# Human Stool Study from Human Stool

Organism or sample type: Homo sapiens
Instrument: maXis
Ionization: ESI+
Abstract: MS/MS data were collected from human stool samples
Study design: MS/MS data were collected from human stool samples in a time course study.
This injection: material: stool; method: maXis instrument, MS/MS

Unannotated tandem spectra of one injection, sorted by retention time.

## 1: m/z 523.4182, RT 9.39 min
128.109 : 100
245.154 : 91
184.075 : 51
132.068 : 22
199.144 : 16
406.374 : 15
203.143 : 14
129.112 : 11
273.181 : 10
114.094 : 10
339.293 : 9
504.353 : 9
104.110 : 9
125.000 : 8
189.089 : 8
171.117 : 8
174.111 : 8
185.079 : 8
157.132 : 7
206.093 : 7
246.153 : 7
247.131 : 7
247.165 : 7
297.172 : 7
161.095 : 7
275.239 : 7
406.431 : 6
169.104 : 6
341.201 : 6
227.143 : 6
199.106 : 6
523.412 : 6
245.115 : 6
132.100 : 5
205.201 : 5
521.356 : 5

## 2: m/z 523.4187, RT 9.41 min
184.076 : 100
128.109 : 52
245.154 : 45
203.140 : 19
406.373 : 17
132.067 : 15
104.111 : 14
129.115 : 9
185.079 : 9
199.147 : 9
132.103 : 8
246.156 : 8
174.113 : 8
339.293 : 8
231.140 : 6
125.003 : 5
206.093 : 5
504.355 : 5
273.187 : 5
364.323 : 5
204.112 : 4
407.367 : 4
175.154 : 4
245.119 : 4

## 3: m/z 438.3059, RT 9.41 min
160.100 : 100
114.094 : 78
266.287 : 43
323.196 : 13
284.298 : 13
267.292 : 12
98.979 : 10
121.101 : 10
155.014 : 9
141.069 : 9
285.296 : 9
162.076 : 8
116.072 : 8
132.103 : 8
165.091 : 8
343.226 : 7
145.103 : 7
115.098 : 7
325.200 : 7
327.196 : 6
177.170 : 6
285.189 : 6
161.105 : 6
341.282 : 6
141.960 : 6
258.103 : 6
88.008 : 6
123.119 : 6
307.199 : 6
143.093 : 6
254.208 : 6
267.160 : 5
140.015 : 5
160.129 : 5
255.271 : 5
100.078 : 5

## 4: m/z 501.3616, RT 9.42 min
501.362 : 100
224.096 : 38
165.058 : 26
499.387 : 16
178.090 : 15
160.079 : 12
225.098 : 11
123.048 : 9
166.061 : 8
226.104 : 7
137.084 : 7
229.117 : 7
107.052 : 6
202.092 : 6
159.116 : 6
173.126 : 5
136.072 : 5
164.914 : 5
264.287 : 5
454.374 : 5
144.982 : 5
219.162 : 5
498.056 : 5
309.277 : 5
126.105 : 5
259.178 : 5
149.949 : 5
282.101 : 5
267.176 : 5
159.081 : 4
266.076 : 4
387.177 : 4
450.880 : 4
119.052 : 4
157.044 : 4
140.048 : 4

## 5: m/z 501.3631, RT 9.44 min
501.364 : 100
224.095 : 58
178.089 : 41
165.058 : 28
133.067 : 22
499.384 : 15
160.078 : 14
225.097 : 13
499.351 : 12
128.108 : 11
147.048 : 11
231.139 : 11
123.048 : 9
485.330 : 9
179.095 : 9
196.102 : 9
271.197 : 8
459.250 : 8
299.137 : 7
187.151 : 7
136.079 : 7
96.980 : 7
171.113 : 7
145.068 : 7
119.051 : 7
177.023 : 7
293.216 : 6
312.203 : 6
337.282 : 6
150.059 : 6
203.069 : 6
162.099 : 6
174.116 : 6
323.662 : 6
270.716 : 6
213.130 : 6

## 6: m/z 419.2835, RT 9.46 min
419.284 : 100
359.254 : 20
317.256 : 17
163.150 : 15
360.256 : 9
94.070 : 9
109.103 : 9
315.224 : 9
417.268 : 9
120.080 : 9
341.216 : 8
370.321 : 8
217.030 : 8
294.261 : 8
131.009 : 8
357.210 : 8
117.082 : 8
235.127 : 7
248.093 : 7
136.080 : 7
178.084 : 7
331.166 : 7
192.048 : 7
196.124 : 7
319.150 : 7
231.099 : 7
223.170 : 7
406.147 : 7
135.025 : 7
173.111 : 7
229.191 : 7
249.150 : 7
253.191 : 7
352.858 : 7
417.746 : 7
112.998 : 7

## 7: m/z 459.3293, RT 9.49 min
459.328 : 100
139.052 : 49
165.093 : 28
121.043 : 20
149.136 : 18
180.103 : 16
121.068 : 16
126.091 : 15
131.084 : 14
155.014 : 13
149.098 : 13
417.249 : 13
142.098 : 13
175.150 : 13
163.149 : 12
287.208 : 11
345.212 : 11
128.075 : 10
96.070 : 10
100.026 : 10
305.187 : 10
286.097 : 10
275.252 : 9
345.251 : 9
443.337 : 9
105.979 : 9
407.727 : 9
121.108 : 9
194.192 : 9
457.339 : 9
141.065 : 9
265.072 : 9
123.083 : 9
137.140 : 9
141.133 : 9
145.066 : 9

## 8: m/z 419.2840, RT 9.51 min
419.284 : 100
177.095 : 17
359.263 : 7
317.255 : 6
341.244 : 5
137.061 : 5
203.117 : 4
259.211 : 4
191.111 : 4
148.079 : 4
163.080 : 3
217.189 : 3
417.258 : 3
410.028 : 3
174.077 : 3
159.123 : 3
107.054 : 3
95.097 : 3
229.206 : 3
192.113 : 3
195.121 : 3
203.188 : 3
191.088 : 3
331.186 : 3
157.049 : 3
139.086 : 3
162.137 : 3
108.045 : 3
357.212 : 3
178.091 : 3
306.129 : 3
181.855 : 3
230.867 : 3
330.308 : 3
121.104 : 2
257.108 : 2

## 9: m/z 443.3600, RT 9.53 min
165.094 : 100
175.152 : 68
203.185 : 57
135.122 : 54
161.133 : 51
149.100 : 39
163.151 : 37
155.013 : 34
425.349 : 34
189.131 : 32
201.171 : 31
149.137 : 31
131.094 : 30
175.120 : 30
203.112 : 30
206.126 : 27
368.333 : 27
173.132 : 26
189.163 : 26
441.366 : 26
163.115 : 26
159.119 : 26
441.309 : 24
147.118 : 23
367.307 : 22
137.048 : 21
305.163 : 21
407.330 : 21
353.176 : 20
313.744 : 20
179.115 : 20
403.156 : 20
121.107 : 19
143.095 : 19
155.075 : 19
165.045 : 19

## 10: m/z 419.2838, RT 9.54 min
419.283 : 100
137.064 : 11
177.092 : 10
163.079 : 8
147.120 : 7
109.104 : 5
360.261 : 5
341.246 : 5
317.247 : 5
125.024 : 5
131.089 : 4
342.256 : 4
159.117 : 4
253.236 : 4
151.082 : 4
297.115 : 4
175.142 : 4
373.281 : 4
359.259 : 4
191.107 : 4
178.099 : 4
96.094 : 3
312.210 : 3
149.099 : 3
109.066 : 3
247.218 : 3
123.090 : 3
135.085 : 3
281.170 : 3
385.317 : 3
292.137 : 3
161.102 : 3
302.142 : 3
130.071 : 3
248.137 : 3
325.229 : 3

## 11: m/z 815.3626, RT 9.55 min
419.282 : 100
815.360 : 37
533.263 : 31
420.291 : 17
534.266 : 14
421.290 : 7
415.246 : 6
317.246 : 6
723.319 : 5
535.274 : 5
119.090 : 4

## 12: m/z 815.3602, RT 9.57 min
419.284 : 100
533.262 : 34
534.267 : 34
815.361 : 33
420.287 : 22
421.295 : 18
535.276 : 13
421.245 : 12
419.337 : 9
415.247 : 8
723.300 : 8
188.117 : 8
477.260 : 8
500.289 : 8
277.154 : 8
184.074 : 8
213.093 : 8
724.317 : 7
416.251 : 7
568.833 : 7
460.240 : 7
99.049 : 7
705.306 : 7
285.141 : 6
331.345 : 6
313.220 : 6
795.024 : 6
350.126 : 6
161.092 : 6
169.122 : 6
397.314 : 6
512.209 : 6
263.135 : 5
378.713 : 5
609.839 : 5
185.125 : 5
